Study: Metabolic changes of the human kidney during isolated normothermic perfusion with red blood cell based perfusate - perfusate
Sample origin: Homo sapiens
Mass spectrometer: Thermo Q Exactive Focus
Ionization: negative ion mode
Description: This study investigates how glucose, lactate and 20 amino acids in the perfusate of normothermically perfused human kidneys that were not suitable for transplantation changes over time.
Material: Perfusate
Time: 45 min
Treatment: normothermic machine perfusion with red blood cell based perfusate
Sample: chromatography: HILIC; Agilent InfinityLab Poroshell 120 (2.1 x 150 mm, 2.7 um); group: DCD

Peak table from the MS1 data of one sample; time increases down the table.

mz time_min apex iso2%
362.016 8.94 3.5e4 -
308.098 8.95 1.2e5 -
254.981 8.95 3.9e4 -
213.012 8.96 4.2e4 -
191.031 8.96 3.5e4 -
310.114 8.97 1.6e5 -
119.000 8.97 3.6e4 -
214.021 8.98 4.3e4 -
227.960 8.99 8.4e4 -
330.122 9.04 3.4e4 -
136.863 9.06 3.0e5 -
339.093 9.07 8.6e4 -
150.039 9.07 4.2e4 -
431.140 9.07 3.4e4 -
154.965 9.10 1.5e5 -
96.986 9.11 6.2e4 -
434.115 9.11 3.2e4 -
119.069 9.12 3.9e4 -
243.135 9.15 5.9e4 -
399.114 9.16 5.9e4 -
140.986 9.17 9.4e4 -
292.115 9.20 6.5e4 -
402.088 9.21 9.4e4 -
140.986 9.22 9.4e4 -
141.066 9.28 3.9e4 -
98.967 9.29 6.2e4 -
119.001 9.30 3.6e4 -
270.034 9.31 4.4e4 -
375.069 9.31 4.1e4 -
326.087 9.31 4.4e4 -
833.883 9.32 1.4e5 -
119.000 9.35 4.3e4 -
287.081 9.36 7.8e4 -
140.986 9.36 9.4e4 -
218.103 9.36 3.4e4 -
114.019 9.37 4.0e4 -
834.887 9.37 3.4e4 -
328.124 9.39 4.4e4 -
148.043 9.44 6.5e4 -
140.986 9.47 8.8e4 -
198.074 9.48 6.7e4 -
262.069 9.49 6.0e4 -
467.152 9.49 4.9e4 -
265.044 9.49 5.0e4 -
229.119 9.53 2.0e5 -
287.081 9.53 7.6e4 -
411.093 9.53 4.1e4 -
306.086 9.53 4.6e4 -
140.986 9.54 9.9e4 -
126.003 9.54 5.9e4 -
208.985 9.56 2.4e5 -
187.097 9.62 2.9e5 -
332.083 9.63 2.3e5 -
140.986 9.64 9.3e4 -
157.976 9.64 4.7e4 -
91.003 9.64 5.1e4 -
140.986 9.65 9.8e4 -
196.059 9.67 6.5e4 -
160.061 9.73 7.8e4 -
119.947 9.74 3.6e4 -
171.077 9.74 3.5e4 -
220.971 9.76 7.1e4 -
213.012 9.78 6.4e4 -
231.023 9.79 3.0e5 -
346.992 9.80 2.3e5 -
173.957 9.80 4.2e4 -
232.979 9.80 8.0e4 -
224.096 9.80 6.8e4 -
332.047 9.81 3.2e4 -
428.102 9.87 1.4e5 -
101.981 9.87 5.0e4 -
450.084 9.87 5.2e4 -
154.947 9.87 5.2e4 -
143.991 9.87 4.2e4 -
223.020 9.88 1.5e5 -
304.078 9.88 6.2e4 -
144.975 9.89 3.4e4 -
158.989 9.91 3.7e4 -
119.070 9.92 4.3e4 -
141.061 9.92 3.3e4 -
176.983 9.96 6.9e4 -
120.012 9.96 4.0e4 -
140.972 9.97 3.4e4 -
189.997 9.98 7.0e4 -
145.098 9.98 1.3e5 -
102.056 9.98 5.2e4 -
217.003 9.99 1.1e5 -
181.009 9.99 8.2e4 -
149.045 10.00 1.2e5 -
220.007 10.00 3.5e4 -
187.072 10.02 1.2e5 -
159.077 10.03 6.4e4 -
119.000 10.04 4.4e4 -
235.973 10.06 2.1e5 -
201.025 10.06 9.1e4 -
116.035 10.06 6.7e4 -
222.134 10.06 3.3e4 -
326.109 10.11 4.4e4 -
158.046 10.12 1.4e5 -
140.986 10.12 5.4e4 -
180.059 10.14 9.2e4 -
236.971 10.15 1.3e5 -
171.066 10.16 1.8e5 -
278.981 10.16 4.0e4 -
225.061 10.18 3.9e4 -
243.055 10.18 4.1e4 -
119.070 10.23 4.0e4 -
123.988 10.25 6.5e4 -
119.000 10.26 4.6e4 -
122.032 10.26 3.4e4 -
127.076 10.27 3.2e4 -
122.032 10.29 3.7e4 -
154.965 10.31 1.7e5 -
264.087 10.32 6.9e4 -
157.970 10.33 3.6e4 -
96.986 10.35 4.7e4 -
122.032 10.35 4.2e4 -
267.109 10.36 5.3e4 -
119.069 10.36 4.8e4 -
130.051 10.36 7.2e4 -
122.032 10.38 3.8e4 -
128.035 10.38 2.9e5 -
144.030 10.39 5.6e4 -
370.060 10.40 8.2e4 -
201.113 10.40 4.4e4 -
170.043 10.41 1.3e5 -
364.019 10.41 4.7e4 -
244.055 10.41 3.7e4 -
375.126 10.42 7.9e4 -
187.965 10.42 7.0e4 -
184.028 10.42 5.2e4 -
298.114 10.42 4.9e4 -
249.986 10.42 3.3e4 -
157.050 10.43 1.5e5 -
203.028 10.43 1.7e5 -
200.054 10.43 5.2e4 -
105.019 10.44 2.7e5 -
115.921 10.44 2.5e5 -
370.077 10.44 1.5e5 -
119.053 10.44 6.4e4 -
119.001 10.44 4.2e4 -
122.032 10.45 4.6e4 -
96.986 10.45 4.2e4 -
308.060 10.47 5.5e4 -
368.081 10.47 1.7e5 -
308.098 10.47 4.3e4 -
248.989 10.47 3.8e4 -
132.923 10.48 5.6e4 -
259.091 10.49 3.2e4 -
304.052 10.49 8.2e4 -
143.915 10.49 4.5e4 -
181.014 10.49 3.5e4 -
96.986 10.50 3.7e4 -
292.016 10.50 4.4e4 -
130.022 10.50 3.9e4 -
224.023 10.50 3.3e4 -
119.070 10.52 4.6e4 -
231.087 10.54 4.4e4 -
555.153 10.56 8.1e4 -
158.046 10.56 1.2e5 -
212.066 10.57 4.7e4 -
152.044 10.57 4.0e4 -
215.039 10.58 5.5e4 -
122.032 10.59 4.7e4 -
417.148 10.59 5.8e4 -
182.068 10.59 3.8e4 -
119.000 10.60 4.6e4 -
248.059 10.61 3.5e4 -
208.934 10.64 3.3e4 -
217.108 10.65 1.8e5 -
96.986 10.66 4.5e4 -
615.174 10.68 4.4e4 -
143.035 10.68 7.5e4 -
119.069 10.68 4.0e4 -
272.062 10.69 5.5e4 -
152.986 10.69 3.8e4 -
230.039 10.70 1.6e5 -
215.092 10.70 4.0e4 -
338.117 10.70 2.5e5 -
382.107 10.72 9.2e4 -
233.103 10.72 4.2e4 -
142.979 10.72 5.8e4 -
151.026 10.73 1.9e5 -
166.022 10.74 2.9e5 -
331.063 10.74 1.1e5 -
319.026 10.74 7.3e4 -
313.112 10.74 5.9e4 -
122.033 10.74 5.0e4 -
158.993 10.74 3.2e4 -
185.082 10.74 3.2e4 -
173.093 10.75 4.5e4 -
191.056 10.77 1.0e5 -
167.043 10.77 8.6e4 -
203.056 10.77 1.2e5 -
98.972 10.77 9.4e4 -
208.057 10.77 8.8e4 -
404.104 10.77 6.4e4 -
201.076 10.77 4.0e4 -
203.092 10.77 3.9e4 -
113.035 10.77 3.3e4 -
173.045 10.78 8.1e4 -
237.949 10.78 4.1e4 -
291.131 10.78 3.8e4 -
235.953 10.79 1.4e5 -
189.076 10.79 7.2e4 -
74.025 10.79 2.6e5 -
202.072 10.79 2.1e5 -
432.147 10.79 1.4e5 -
186.077 10.79 9.2e4 -
227.065 10.79 8.8e4 -
263.113 10.79 5.3e4 -
184.061 10.79 5.1e4 -
119.001 10.79 4.3e4 -
100.985 10.79 4.2e4 -
281.026 10.79 4.2e4 -
219.087 10.79 4.1e4 -
139.016 10.80 2.4e5 -
175.024 10.80 1.3e5 -
218.067 10.80 9.0e4 -
189.040 10.80 8.4e4 -
146.059 10.80 6.0e4 -
292.114 10.80 5.6e4 -
172.967 10.80 5.3e4 -
132.923 10.80 4.3e4 -
190.018 10.80 4.2e4 -
202.945 10.80 4.2e4 -
144.030 10.80 4.2e4 -
182.986 10.80 4.2e4 -
355.088 10.80 4.1e4 -
272.883 10.80 3.5e4 -
217.071 10.80 3.5e4 -
241.059 10.80 3.3e4 -
232.046 10.80 2.7e5 12
135.030 10.80 2.7e5 -
165.040 10.80 2.3e5 -
195.905 10.80 1.8e5 -
205.035 10.80 1.7e5 -
160.025 10.80 1.3e5 -
244.987 10.80 8.8e4 -
247.039 10.80 8.4e4 -
284.919 10.80 8.3e4 -
200.997 10.80 7.2e4 -
202.012 10.80 6.2e4 -
159.030 10.80 5.8e4 -
187.024 10.80 5.7e4 -
204.051 10.80 5.3e4 -
401.129 10.80 4.7e4 -
161.913 10.80 4.6e4 -
391.121 10.80 4.3e4 -
157.986 10.80 3.9e4 -
265.067 10.80 3.5e4 -
112.040 10.80 3.4e4 -
238.941 10.81 1.8e5 -
240.000 10.81 8.5e4 -
259.057 10.81 4.9e4 -
196.902 10.81 4.9e4 -
299.024 10.81 4.5e4 -
243.062 10.81 4.2e4 -
316.044 10.81 3.3e4 -
138.970 10.82 1.9e5 -
192.911 10.82 6.1e4 -
195.915 10.82 3.5e4 -
168.980 10.82 8.1e4 -
274.824 10.82 7.7e4 -
182.996 10.83 1.3e5 -
272.826 10.83 7.8e4 -
272.892 10.83 6.9e4 -
161.009 10.83 6.6e4 -
245.971 10.83 4.7e4 -
315.041 10.83 2.6e5 -
461.077 10.83 2.2e5 -
551.090 10.83 1.0e5 -
453.101 10.83 8.6e4 -
460.080 10.83 5.3e4 -
207.014 10.83 4.8e4 -
183.004 10.83 4.7e4 -
497.127 10.83 3.8e4 -
228.876 10.83 3.2e4 -
119.070 10.85 4.1e4 -
341.109 10.85 3.4e4 -
125.900 10.85 3.2e4 -
112.937 10.87 2.9e5 -
561.147 10.87 7.6e4 -
385.095 10.87 7.4e4 -
158.009 10.87 4.3e4 -
123.027 10.88 5.2e4 -
287.081 10.89 1.9e5 -
353.997 10.89 1.6e5 -
75.008 10.89 3.2e4 -
220.119 10.90 4.9e4 -
173.072 10.90 4.6e4 -
125.900 10.91 3.2e4 -
88.040 10.91 1.7e5 -
119.000 10.91 5.1e4 -
329.989 10.92 4.2e4 -
715.212 10.92 2.7e5 -
706.110 10.92 1.9e5 -
369.982 10.92 1.9e5 -
722.201 10.92 1.2e5 -
96.960 10.93 1.9e5 -
173.081 10.93 1.9e5 -
635.086 10.94 1.5e5 -
360.110 10.94 7.3e4 -
140.986 10.94 4.8e4 -
493.072 10.94 3.3e4 -
130.022 10.94 1.4e5 -
187.061 10.95 5.0e4 -
75.008 10.95 3.2e4 -
368.984 10.96 1.8e5 -
75.009 10.96 4.1e4 -
705.111 10.97 1.8e5 -
644.188 10.97 1.8e5 -
471.048 10.97 1.7e5 -
696.009 10.97 1.5e5 -
697.007 10.97 1.5e5 23
634.087 10.97 1.4e5 -
405.101 10.97 1.2e5 -
636.084 10.97 1.0e5 25
317.039 10.97 7.8e4 -
379.085 10.97 6.2e4 -
119.001 10.97 4.4e4 -
708.111 10.97 3.7e4 -
695.010 10.98 8.1e4 -
196.885 10.98 5.5e4 -
175.994 10.98 5.1e4 -
174.994 10.98 1.3e5 -
317.539 10.98 5.1e4 -
707.109 10.99 1.1e5 -
194.927 10.99 7.0e4 -
370.979 10.99 6.9e4 -
316.540 10.99 6.9e4 -
125.900 10.99 3.4e4 -
328.991 10.99 3.4e4 -
356.923 11.00 3.4e4 -
252.914 11.00 3.2e4 -
132.030 11.00 1.7e5 -
344.005 11.00 1.1e5 -
433.131 11.00 7.6e4 -
140.986 11.00 4.7e4 -
119.070 11.00 4.4e4 -
148.050 11.00 4.0e4 -
302.005 11.00 3.8e4 -
439.106 11.01 1.5e5 -
444.176 11.01 8.4e4 -
645.190 11.01 5.3e4 -
531.011 11.01 4.6e4 -
494.055 11.01 4.0e4 -
293.018 11.01 3.7e4 -
282.961 11.01 3.5e4 -
164.513 11.01 1.7e5 -
202.035 11.01 8.1e4 -
505.101 11.01 4.9e4 -
179.073 11.01 3.6e4 -
168.027 11.01 3.3e4 -
124.040 11.02 5.5e4 -
159.095 11.02 5.4e4 -
290.005 11.02 3.2e4 -
155.078 11.03 1.3e5 -
139.080 11.03 8.8e4 -
115.040 11.03 2.0e5 -
156.087 11.04 1.5e5 -
188.056 11.04 1.1e5 -
112.098 11.04 6.8e4 -
88.012 11.04 4.1e4 -
190.035 11.04 5.3e4 -
75.008 11.04 3.2e4 -
173.499 11.05 2.3e5 -
678.037 11.05 9.5e4 -
445.968 11.05 5.3e4 -
338.016 11.05 6.8e4 -
671.162 11.05 6.3e4 -
533.009 11.05 5.0e4 -
138.074 11.05 4.3e4 -
239.094 11.05 3.7e4 -
405.027 11.05 3.6e4 -
291.219 11.06 3.6e4 -
174.937 11.07 1.7e5 -
201.025 11.07 1.4e5 -
679.035 11.07 6.1e4 -
662.061 11.07 5.5e4 -
140.986 11.07 5.1e4 -
446.965 11.07 4.5e4 -
288.083 11.07 4.3e4 -
677.038 11.07 1.1e5 -
661.061 11.07 6.7e4 -
393.662 11.07 6.3e4 -
663.058 11.07 4.4e4 -
393.012 11.07 4.2e4 -
335.035 11.08 8.4e4 -
157.523 11.08 4.4e4 -
444.970 11.08 1.0e5 -
411.019 11.08 8.4e4 -
98.956 11.09 1.3e5 -
119.069 11.09 5.1e4 -
75.008 11.09 3.8e4 -
600.137 11.09 7.0e4 -
122.032 11.09 4.7e4 -
299.565 11.10 5.5e4 -
160.935 11.10 4.1e4 -
290.955 11.11 4.6e4 -
